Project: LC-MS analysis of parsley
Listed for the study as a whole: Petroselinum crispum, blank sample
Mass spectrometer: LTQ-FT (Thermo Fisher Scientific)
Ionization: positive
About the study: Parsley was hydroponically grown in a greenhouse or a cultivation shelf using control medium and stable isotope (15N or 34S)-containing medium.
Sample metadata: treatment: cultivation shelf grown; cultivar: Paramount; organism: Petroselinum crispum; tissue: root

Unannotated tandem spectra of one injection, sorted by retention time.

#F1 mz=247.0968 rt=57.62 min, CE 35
174.9774; 32
229.0817; 100

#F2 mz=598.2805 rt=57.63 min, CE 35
259.2107; 9
274.2225; 4
290.2870; 4
291.2739; 49
308.2537; 7
323.3420; 7
341.1716; 3
349.4211; 3
366.2475; 15
419.3336; 7
420.4349; 7
426.2775; 5
436.3796; 2
437.3354; 12
451.2823; 100
469.2830; 96
491.4312; 4
505.4100; 3
523.4191; 16
548.3754; 11
562.3065; 3
566.2635; 20
580.1954; 78

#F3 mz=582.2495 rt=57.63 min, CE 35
262.2200; 8
268.9434; 2
274.0772; 23
275.1699; 4
291.1133; 4
307.1999; 4
308.2897; 5
309.3098; 21
340.3671; 9
365.9884; 2
372.3898; 5
379.3546; 5
391.3182; 15
392.3568; 4
404.3116; 5
409.2451; 7
412.3604; 3
417.2375; 4
427.3330; 13
428.3407; 4
435.3217; 60
440.3129; 3
453.2864; 49
454.3378; 3
479.2926; 2
489.2119; 5
507.3546; 18
508.4592; 8
532.3658; 11
546.3551; 5
550.3553; 17
563.5909; 51
564.3181; 100
565.4560; 12
572.6838; 3

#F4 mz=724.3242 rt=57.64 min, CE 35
241.2883; 3
271.1052; 3
286.1533; 4
287.1641; 6
288.3115; 3
309.2132; 7
368.1964; 4
376.2697; 3
411.2170; 3
415.3074; 61
416.2315; 100
417.3453; 99
481.0477; 3
483.8336; 4
526.8519; 4
532.2508; 4
559.2859; 5
576.2656; 9
577.5741; 11
585.6312; 3
594.1182; 17
595.1486; 12
604.4290; 3
647.7899; 9
649.3453; 7
650.8176; 9
658.6541; 4
661.2734; 3
663.5275; 3
679.3560; 100
680.3808; 30
690.4359; 4
695.2950; 3
703.1320; 4
705.3046; 32
706.2994; 59

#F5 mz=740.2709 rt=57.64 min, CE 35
433.3992; 3
434.3817; 4
571.3094; 5
577.3467; 2
594.3000; 16
595.2629; 12
611.5151; 5
612.3295; 31
613.3328; 12
648.2674; 3
666.3087; 9
667.3870; 6
705.2525; 3
723.3397; 100
724.4127; 27

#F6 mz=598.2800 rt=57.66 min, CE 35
259.2403; 11
290.2072; 4
291.2757; 43
308.2347; 4
318.2684; 3
323.2647; 10
348.9079; 3
366.2686; 11
367.2516; 5
419.1956; 8
420.2096; 8
426.2938; 8
437.3331; 11
451.2246; 100
469.3528; 81
523.4225; 18
548.2731; 13
562.3647; 3
566.1901; 22
579.6887; 18
580.3385; 50

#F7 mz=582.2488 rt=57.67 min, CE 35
199.0757; 2
262.1819; 7
269.0341; 2
274.0809; 20
275.2248; 5
291.1498; 6
308.2192; 2
309.2196; 19
322.1909; 3
340.4200; 6
350.3077; 2
372.2011; 5
379.3799; 4
391.3016; 14
404.3053; 4
409.3572; 5
412.2726; 3
417.3450; 5
422.3011; 2
427.2409; 6
435.2755; 65
440.3256; 5
453.1612; 51
454.1617; 3
489.3262; 4
506.3173; 3
507.3258; 17
508.4091; 4
519.3060; 2
532.2297; 10
546.3637; 5
549.8965; 8
550.5055; 18
563.3181; 24
564.3066; 100
565.3891; 11

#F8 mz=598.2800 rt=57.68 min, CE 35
259.2146; 6
263.1903; 4
291.1451; 29
292.2632; 27
308.1050; 5
309.3217; 4
318.3442; 4
324.3345; 10
366.2509; 7
367.2239; 13
368.1719; 3
402.1370; 4
420.3098; 23
421.2920; 16
426.2382; 15
427.2839; 10
437.0760; 9
438.2338; 20
451.3832; 51
452.3898; 100
469.2305; 52
470.3189; 95
523.4429; 18
524.3151; 21
525.8674; 4
531.2822; 3
537.3223; 4
548.5383; 7
549.3433; 14
562.0308; 3
563.4031; 11
566.5083; 12
567.3651; 36
580.2487; 11
581.3250; 93
582.4107; 7

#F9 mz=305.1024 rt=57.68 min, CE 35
202.9995; 100

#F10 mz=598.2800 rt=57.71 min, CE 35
248.1573; 2
259.2234; 6
260.0970; 8
291.1714; 25
292.3120; 32
308.2062; 6
309.1885; 5
323.1660; 5
324.1998; 6
366.3734; 7
367.2125; 10
388.2346; 4
420.3066; 21
421.1998; 7
426.2003; 27
427.1857; 7
438.2380; 10
444.1750; 2
447.1324; 3
451.2711; 56
452.2819; 100
461.3697; 3
469.2778; 62
470.3453; 78
523.3118; 7
524.3498; 15
537.2509; 4
548.2681; 7
549.3714; 14
563.3638; 2
566.3227; 12
567.2672; 28
580.2318; 25
581.3684; 78
582.6369; 7
590.9062; 2

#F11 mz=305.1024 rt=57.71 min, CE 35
203.0119; 100

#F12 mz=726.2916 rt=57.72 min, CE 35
453.3474; 4
579.4716; 8
708.3681; 100

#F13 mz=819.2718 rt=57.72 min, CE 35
501.3650; 3
508.4923; 2
519.1513; 7
535.2159; 6
573.1628; 3
594.2237; 3
604.4295; 2
653.3224; 3
655.9650; 2
671.4211; 6
672.3159; 2
689.4854; 3
690.5266; 3
695.1766; 2
703.3411; 2
745.0146; 3
771.4828; 2
782.3823; 9
800.4034; 27
801.3828; 100

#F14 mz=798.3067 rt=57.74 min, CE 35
275.2437; 8
343.2474; 7
377.2329; 2
436.2896; 2
453.3132; 11
547.2490; 3
548.3417; 4
558.3716; 2
576.3246; 18
582.3510; 2
623.3651; 10
633.3292; 8
634.3510; 2
651.2939; 88
668.7305; 9
669.4334; 12
705.2575; 5
723.4026; 3
736.4936; 3
779.6606; 9
780.3353; 100

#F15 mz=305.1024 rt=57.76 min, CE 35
203.0104; 100

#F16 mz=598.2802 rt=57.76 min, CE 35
259.1629; 6
260.2825; 3
291.2491; 32
292.2789; 19
308.1986; 5
317.2190; 2
323.2983; 7
324.3221; 6
366.2481; 12
367.3558; 15
368.2654; 3
388.4109; 2
420.2261; 28
421.2783; 10
426.2432; 32
427.2679; 13
437.2672; 11
438.3212; 11
444.3474; 2
451.2472; 61
452.2961; 100
469.2194; 71
470.3762; 79
505.3653; 4
506.2145; 4
523.1724; 9
524.2974; 18
525.9130; 3
537.2160; 4
548.3838; 8
549.2985; 13
563.4288; 6
566.2017; 12
567.2761; 36
580.4464; 27
581.3799; 65

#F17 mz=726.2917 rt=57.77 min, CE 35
453.4742; 3
579.3061; 8
708.3379; 100

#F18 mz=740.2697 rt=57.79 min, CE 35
426.3411; 3
433.3665; 22
441.2461; 2
443.1832; 5
459.2841; 4
465.3060; 3
482.2870; 2
495.3412; 3
508.2766; 8
518.2340; 3
525.2888; 5
570.2574; 27
575.2928; 4
593.3141; 24
611.2946; 100
647.3034; 12
665.3185; 33
704.4146; 2
722.3030; 48

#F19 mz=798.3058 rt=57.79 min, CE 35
275.2262; 4
343.2563; 4
453.3008; 6
548.4262; 3
576.2742; 17
623.3242; 6
633.3240; 5
651.3016; 69
669.1248; 13
705.2893; 7
736.4578; 3
762.2000; 2
780.2487; 100

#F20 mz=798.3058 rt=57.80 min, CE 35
275.2498; 4
343.1510; 5
453.2624; 9
548.3127; 3
559.3549; 2
576.2847; 15
577.4106; 4
623.3711; 5
633.2805; 5
634.3878; 2
651.3240; 70
652.3475; 17
669.2336; 18
670.3915; 3
705.2568; 7
723.2585; 2
736.5392; 2
762.3618; 2
780.3154; 100
781.3503; 27

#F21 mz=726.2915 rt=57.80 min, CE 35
453.3154; 4
579.4129; 9
708.3591; 100

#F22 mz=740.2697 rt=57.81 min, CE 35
286.0919; 3
433.3480; 11
434.3234; 13
435.3862; 2
443.2675; 3
444.3037; 3
460.2130; 2
466.3046; 3
489.3323; 3
507.3013; 9
508.2709; 3
509.3754; 6
519.3580; 2
525.3033; 3
526.3080; 3
570.2431; 8
571.2936; 21
572.3748; 5
576.3796; 7
577.4650; 7
593.5900; 7
594.3455; 71
595.3297; 16
611.5171; 25
612.3185; 100
613.2897; 28
648.2072; 9
649.3240; 3
665.5261; 4
666.3677; 31
667.4056; 7
679.3251; 4
687.2107; 4
705.2953; 6
723.3096; 90
724.3610; 15

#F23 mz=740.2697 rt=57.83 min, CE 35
401.2841; 2
426.3220; 3
433.3113; 21
441.2484; 3
443.1891; 5
459.2278; 4
465.2589; 3
495.1846; 3
508.2733; 8
518.3284; 3
525.2510; 5
570.3658; 29
575.4160; 4
593.3193; 24
611.3174; 100
629.3201; 2
647.2363; 10
665.3304; 33
722.3024; 41

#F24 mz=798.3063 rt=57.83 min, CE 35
275.2263; 4
343.2224; 3
453.2767; 7
548.3594; 3
576.3274; 16
623.3642; 5
633.2696; 4
651.3258; 62
668.5480; 2
669.3492; 10
705.2855; 9
762.4708; 2
780.2580; 100

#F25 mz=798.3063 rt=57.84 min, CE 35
275.2145; 3
343.2690; 3
453.2520; 6
548.3630; 2
576.2900; 13
577.3677; 2
623.4579; 4
633.3312; 5
634.3965; 2
651.2773; 61
652.3423; 13
669.2064; 13
670.3281; 3
705.3613; 6
736.4916; 2
780.3148; 100
781.3467; 23

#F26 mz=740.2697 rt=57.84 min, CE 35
275.2734; 3
286.2063; 3
433.3578; 10
434.3125; 11
443.3192; 2
444.3318; 3
460.2726; 2
466.2996; 3
489.3387; 3
490.3463; 2
507.2960; 7
508.4813; 3
509.4011; 5
519.3094; 3
524.5278; 2
525.4057; 3
526.2861; 3
570.2594; 8
571.2795; 20
572.2471; 6
576.3645; 7
577.3486; 7
594.3320; 75
595.3173; 14
611.4797; 24
612.3315; 100
613.4119; 24
647.6700; 3
648.3506; 8
665.5026; 4
666.3611; 29
667.3098; 8
679.3583; 2
705.3278; 8
723.3215; 79
724.3276; 13

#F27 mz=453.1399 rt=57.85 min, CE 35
159.1535; 5
169.0551; 4
173.1378; 3
229.2375; 4
238.0788; 4
244.8990; 8
256.2003; 5
262.0721; 3
273.0808; 4
283.0995; 32
289.1840; 6
290.2858; 8
291.2095; 20
292.2936; 3
305.2338; 4
307.1103; 4
314.0665; 6
323.2021; 5
345.2777; 3
367.3592; 6
371.3894; 4
388.3714; 22
390.7828; 4
394.4095; 5
409.3701; 8
417.4611; 28
418.3347; 18
423.2610; 7
435.2192; 100
436.3811; 39
437.2886; 13

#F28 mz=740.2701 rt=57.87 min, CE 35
401.2504; 2
426.3958; 3
433.2772; 22
441.2822; 2
443.1573; 6
459.2732; 5
465.2709; 4
482.3247; 2
495.2792; 3
508.4155; 5
518.2222; 4
525.2119; 6
570.2417; 28
575.1996; 4
593.3319; 24
611.2802; 100
629.2966; 2
647.3301; 11
665.2855; 33
686.1258; 2
722.2910; 45

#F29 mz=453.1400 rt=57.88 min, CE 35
190.0625; 3
205.1399; 4
255.0787; 5
263.2234; 6
273.0956; 6
274.0539; 11
283.0897; 12
289.2917; 5
291.1374; 9
295.2020; 4
306.7791; 5
322.0763; 3
323.3114; 6
327.3317; 4
356.3694; 5
363.0925; 3
367.1793; 4
372.1614; 8
376.1717; 4
379.0114; 12
389.0125; 5
399.7579; 4
402.3519; 4
404.1801; 5
407.2722; 8
415.8487; 7
418.2892; 15
423.1506; 4
425.4631; 4
428.6884; 5
431.4721; 5
434.2101; 17
435.3199; 100
436.3811; 31
437.1136; 7
444.7979; 10

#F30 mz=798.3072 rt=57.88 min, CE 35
275.2333; 4
343.1306; 4
453.3391; 7
548.3218; 2
576.2855; 13
577.4382; 4
623.3126; 3
633.4515; 4
651.3343; 55
652.3859; 13
669.2592; 11
670.4069; 3
705.3328; 6
780.3493; 100
781.4267; 31

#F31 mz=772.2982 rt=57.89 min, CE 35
265.1939; 9
274.1687; 10
293.2851; 9
465.3300; 4
499.1455; 23
521.3103; 2
522.3302; 3
538.3778; 3
565.4516; 3
566.4766; 5
589.1983; 2
593.3465; 8
607.0944; 3
611.2670; 5
625.3431; 21
642.4074; 4
643.3907; 32
696.8718; 3
697.4928; 8
718.2892; 3
722.3417; 36
736.3320; 10
740.3071; 43
754.2849; 100

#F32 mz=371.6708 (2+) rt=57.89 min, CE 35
130.0056; 36
135.0461; 4
153.0859; 26
283.0016; 11
298.7574; 11
307.2729; 13
308.1557; 10
312.8610; 6
321.7569; 28
330.1923; 5
333.3654; 20
334.2441; 18
339.3512; 54
340.2790; 11
353.2384; 14
355.6597; 17
356.6348; 13
357.3767; 7
362.0862; 74
362.9184; 41
433.2863; 15
443.1546; 5
459.1758; 36
460.2452; 8
461.3257; 7
467.2533; 4
513.2313; 7
581.3979; 4
588.1719; 100
589.1827; 35
590.3221; 11
593.3018; 7
611.2670; 42
612.3326; 20
613.3538; 29
665.3199; 6

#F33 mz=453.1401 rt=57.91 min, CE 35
188.9622; 3
199.0788; 3
206.9423; 3
220.0587; 3
232.0997; 3
245.1921; 4
262.0714; 5
273.2068; 15
274.2308; 25
283.2105; 11
285.0813; 3
288.8347; 14
291.1564; 17
302.3634; 23
303.1557; 4
307.1927; 6
331.0495; 3
354.1243; 6
367.3232; 4
370.2338; 5
378.9938; 3
381.1606; 3
387.7590; 10
393.1560; 6
394.3176; 3
408.3145; 3
409.4527; 7
415.6520; 10
417.1934; 11
419.2589; 3
420.2471; 3
421.6983; 5
434.3991; 15
435.4266; 100
436.4678; 31
444.3764; 4

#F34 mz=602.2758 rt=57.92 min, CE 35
215.0507; 2
231.1459; 3
257.0215; 5
277.2609; 7
437.2924; 31
455.1871; 26
473.2671; 7
509.3026; 3
527.3665; 5
566.2935; 4
584.2792; 100

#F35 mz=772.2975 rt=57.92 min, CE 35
265.2824; 7
274.1245; 4
293.2542; 12
499.1163; 26
563.2764; 2
565.2294; 2
566.3759; 2
593.2609; 8
607.3008; 6
610.6049; 3
611.4592; 3
625.3498; 15
642.3371; 4
643.3306; 22
697.4017; 4
718.4705; 4
722.2393; 34
736.3625; 5
740.1843; 34
753.6915; 12
754.3044; 100

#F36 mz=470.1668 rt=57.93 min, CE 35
274.2554; 4
292.2358; 38
302.2988; 5
320.3089; 3
423.3892; 3
424.4690; 5
434.4142; 4
452.2679; 100

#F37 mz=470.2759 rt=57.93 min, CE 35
274.2759; 3
292.2384; 34
320.2712; 2
423.2852; 3
424.3616; 5
434.3678; 2
452.2994; 100
454.4179; 4

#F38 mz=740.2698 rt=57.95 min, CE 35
426.3913; 2
433.3214; 19
434.3844; 3
441.3015; 2
443.2388; 5
459.2532; 4
465.2145; 3
495.3090; 3
508.3044; 7
518.2927; 3
525.1859; 5
570.3066; 26
571.3099; 3
575.2805; 3
593.3231; 22
594.3182; 6
611.3159; 100
612.3390; 19
647.1998; 9
665.3269; 28
666.3578; 7
704.2933; 2
722.2913; 73
723.3030; 8

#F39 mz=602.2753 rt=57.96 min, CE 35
231.1022; 3
257.1417; 4
277.2395; 6
437.2592; 34
455.2100; 25
473.1207; 9
509.3193; 5
527.4500; 4
566.3840; 5
584.2935; 100

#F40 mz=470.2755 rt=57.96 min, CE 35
274.3298; 3
292.2432; 39
302.3432; 4
320.2867; 3
423.3380; 4
424.3247; 5
434.3442; 2
452.3234; 100
454.4074; 2
